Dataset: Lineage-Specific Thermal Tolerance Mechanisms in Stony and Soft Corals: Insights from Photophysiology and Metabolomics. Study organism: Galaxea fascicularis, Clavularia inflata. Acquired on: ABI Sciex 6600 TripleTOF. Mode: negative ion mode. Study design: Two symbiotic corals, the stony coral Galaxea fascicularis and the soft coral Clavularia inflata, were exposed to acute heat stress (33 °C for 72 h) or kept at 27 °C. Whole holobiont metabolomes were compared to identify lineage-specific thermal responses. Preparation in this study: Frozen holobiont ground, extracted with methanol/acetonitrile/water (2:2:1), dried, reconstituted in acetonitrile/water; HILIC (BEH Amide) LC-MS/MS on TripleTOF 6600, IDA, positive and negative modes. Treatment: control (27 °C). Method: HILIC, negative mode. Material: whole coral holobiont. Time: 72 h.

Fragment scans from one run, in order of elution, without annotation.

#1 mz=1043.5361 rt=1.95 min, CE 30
strong (>30%): 1043.541
weak (<5%): 1040.226 983.581 983.539 854.586 821.626 750.563 707.369 619.371 275.204

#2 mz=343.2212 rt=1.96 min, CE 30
strong (>30%): 283.264 185.163 153.068 130.086 126.053
medium (5-30%): 343.217 283.245 154.071 127.061 109.075 61.989

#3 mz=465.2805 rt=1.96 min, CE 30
strong (>30%): 404.257 268.268 197.035 196.037 140.010 78.960
medium (5-30%): 422.289 394.238 267.254 197.046 152.993 148.010 140.021 129.018 128.073 112.043

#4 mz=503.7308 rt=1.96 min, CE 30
strong (>30%): 476.308 421.271
medium (5-30%): 477.313
weak (<5%): 477.339 422.288 422.266 403.247 78.957

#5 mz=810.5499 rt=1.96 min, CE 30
strong (>30%): 810.544 750.542 736.534
medium (5-30%): 707.496 476.301 421.263
weak (<5%): 94.981

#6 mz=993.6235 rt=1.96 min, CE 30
strong (>30%): 933.543 656.328
medium (5-30%): 993.629 933.507 868.562 804.553 675.344 674.358 657.370 657.344 657.322 655.349 399.150 397.130 381.116 379.133 301.218 277.204 275.197 193.023
weak (<5%): 379.114 61.988

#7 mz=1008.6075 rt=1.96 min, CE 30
strong (>30%): 1008.593 243.044
medium (5-30%): 193.030 94.982

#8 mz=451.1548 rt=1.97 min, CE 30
strong (>30%): 263.112 236.102 192.112
medium (5-30%): 396.248 163.078 126.059 121.034 112.037 61.988
weak (<5%): 148.008 94.980

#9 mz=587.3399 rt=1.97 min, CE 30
strong (>30%): 560.323 542.314 505.334 478.328 291.190 253.095
medium (5-30%): 587.339 560.293 542.373 527.289 505.362 505.344 478.300 462.303 421.268 421.249 305.173 255.101 148.008 61.992
weak (<5%): 560.362 560.352 331.254 273.198 273.185

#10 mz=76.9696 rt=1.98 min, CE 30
strong (>30%): 76.970 59.969

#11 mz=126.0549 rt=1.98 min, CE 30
strong (>30%): 41.998

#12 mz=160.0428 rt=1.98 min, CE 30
strong (>30%): 116.927 116.052 99.923 46.995

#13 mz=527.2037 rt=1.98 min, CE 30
strong (>30%): 483.217 478.328
medium (5-30%): 423.285 331.265 291.190
weak (<5%): 482.209 481.192 468.221 465.194 464.306 455.220 454.201 445.265 368.049 346.104 346.086 334.276 273.178 253.090 243.014 229.193 225.004

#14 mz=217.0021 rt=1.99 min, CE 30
strong (>30%): 59.017
medium (5-30%): 157.979 156.978 137.030 129.024 77.042 72.990

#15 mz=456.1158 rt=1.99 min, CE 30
strong (>30%): 266.158 156.062 94.987
medium (5-30%): 267.151 240.145

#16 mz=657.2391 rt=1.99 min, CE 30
strong (>30%): 577.237
medium (5-30%): 590.329

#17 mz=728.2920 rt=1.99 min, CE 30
strong (>30%): 555.282

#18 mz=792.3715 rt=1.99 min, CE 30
strong (>30%): 619.366 607.177
medium (5-30%): 742.529 740.513 730.564 718.585 592.380 578.253 531.200 531.156
weak (<5%): 718.532 592.314 303.211

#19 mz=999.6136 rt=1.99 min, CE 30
strong (>30%): 939.598 826.594 740.502
medium (5-30%): 972.591 752.548 172.006

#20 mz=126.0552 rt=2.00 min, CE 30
strong (>30%): 42.002

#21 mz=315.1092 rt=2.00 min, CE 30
strong (>30%): 255.234 248.982 139.046 132.080 59.016
medium (5-30%): 255.228 144.000 142.010 61.990

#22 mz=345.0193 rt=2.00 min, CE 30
strong (>30%): 172.009
medium (5-30%): 229.086 157.991 138.057 128.070 79.955
weak (<5%): 229.076 132.089 132.070 129.017 59.014

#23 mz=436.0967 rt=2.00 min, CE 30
strong (>30%): 346.091 319.079
medium (5-30%): 375.224 373.106 233.052 212.055 196.039 166.014 112.043 61.989
weak (<5%): 273.068 233.035 221.041 156.067 140.016 112.035 78.958

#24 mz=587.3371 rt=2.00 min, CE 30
strong (>30%): 560.333 542.312 505.331 478.315 291.200 253.092
medium (5-30%): 587.339 560.346 560.311 542.331 542.296 505.364 478.332 291.188 273.181 229.198 179.050 178.968
weak (<5%): 254.096 61.987

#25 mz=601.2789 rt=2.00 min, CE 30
strong (>30%): 505.334 478.323 305.175 253.092
medium (5-30%): 557.235 539.207 505.356 305.198 287.161 226.067 193.026 162.022 131.038 94.979 89.022

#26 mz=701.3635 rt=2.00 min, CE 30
strong (>30%): 701.364 641.353 528.213

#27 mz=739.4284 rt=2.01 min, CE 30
strong (>30%): 739.429
weak (<5%): 657.534 537.265

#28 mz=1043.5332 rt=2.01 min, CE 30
strong (>30%): 1043.528
weak (<5%): 983.558 728.569 707.358

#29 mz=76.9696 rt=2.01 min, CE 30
strong (>30%): 76.972 59.968

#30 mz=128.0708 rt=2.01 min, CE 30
strong (>30%): 45.994

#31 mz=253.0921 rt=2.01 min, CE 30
strong (>30%): 61.990
medium (5-30%): 59.013

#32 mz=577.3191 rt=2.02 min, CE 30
strong (>30%): 577.313 550.305 462.293
medium (5-30%): 513.235 492.320 490.300 375.220 346.091 339.106 236.101 166.017
weak (<5%): 461.174 461.156 339.069 129.017

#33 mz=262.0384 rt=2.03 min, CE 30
strong (>30%): 152.040 89.025 61.987
medium (5-30%): 57.975

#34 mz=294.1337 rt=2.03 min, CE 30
strong (>30%): 222.160 166.024 137.060 111.015 81.040 61.987 57.033
medium (5-30%): 188.000 187.073 161.098

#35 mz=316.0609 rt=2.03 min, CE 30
strong (>30%): 172.002 112.039 79.955
medium (5-30%): 157.994 79.962 61.992 61.987 59.016 57.974

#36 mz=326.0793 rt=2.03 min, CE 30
strong (>30%): 255.076 172.005 126.056
medium (5-30%): 153.067 152.985 143.091 109.078 79.958
weak (<5%): 157.984

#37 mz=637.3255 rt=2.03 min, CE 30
strong (>30%): 464.314
weak (<5%): 610.375 555.300 94.980

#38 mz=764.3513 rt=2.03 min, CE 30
strong (>30%): 591.339
medium (5-30%): 611.179 564.318
weak (<5%): 690.527 514.282 464.327 373.105 303.240 301.216

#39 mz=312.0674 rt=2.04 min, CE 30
strong (>30%): 139.051 128.072 112.037 96.962 80.966 72.997 61.989 59.018
medium (5-30%): 96.987 95.062

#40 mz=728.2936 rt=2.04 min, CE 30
strong (>30%): 591.335 564.325 555.278
medium (5-30%): 514.293 393.248

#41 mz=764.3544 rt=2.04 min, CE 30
strong (>30%): 591.338
weak (<5%): 737.278 690.529 690.501 690.453 608.160 564.343 564.314 564.303 555.281 555.259 532.310 514.292

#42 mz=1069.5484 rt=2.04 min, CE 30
strong (>30%): 1069.557
weak (<5%): 1066.143

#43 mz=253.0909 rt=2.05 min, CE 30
strong (>30%): 61.989

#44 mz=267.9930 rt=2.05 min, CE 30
strong (>30%): 94.978
medium (5-30%): 139.053 79.958
weak (<5%): 172.008 171.998 114.937 99.007 65.998 61.990

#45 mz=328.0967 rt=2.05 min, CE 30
strong (>30%): 128.069
medium (5-30%): 139.049 126.056 125.008 112.042 95.062
weak (<5%): 143.006 94.980 84.084

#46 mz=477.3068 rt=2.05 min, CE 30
strong (>30%): 450.297 395.253
weak (<5%): 377.245 78.958

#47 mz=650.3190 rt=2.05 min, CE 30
strong (>30%): 477.309 450.296
weak (<5%): 623.343 477.368 464.304 450.353 395.249

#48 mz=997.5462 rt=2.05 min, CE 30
strong (>30%): 997.558
weak (<5%): 937.500 824.473 477.305 450.283

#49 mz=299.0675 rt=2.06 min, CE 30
strong (>30%): 132.082
medium (5-30%): 272.058 96.007 94.980 61.993

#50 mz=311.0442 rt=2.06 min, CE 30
strong (>30%): 182.046 138.011 128.069 57.977
medium (5-30%): 237.011 193.015 183.010 166.018 165.027 150.010 138.058 111.004 98.005 94.980 84.084 80.967 79.956 61.990 59.016 41.999
weak (<5%): 114.056

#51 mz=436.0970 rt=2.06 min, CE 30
strong (>30%): 346.093 319.079
medium (5-30%): 239.236 233.045 221.051 212.053 196.034 140.012 61.990
weak (<5%): 246.055 233.034 166.012 144.002 112.041 57.979
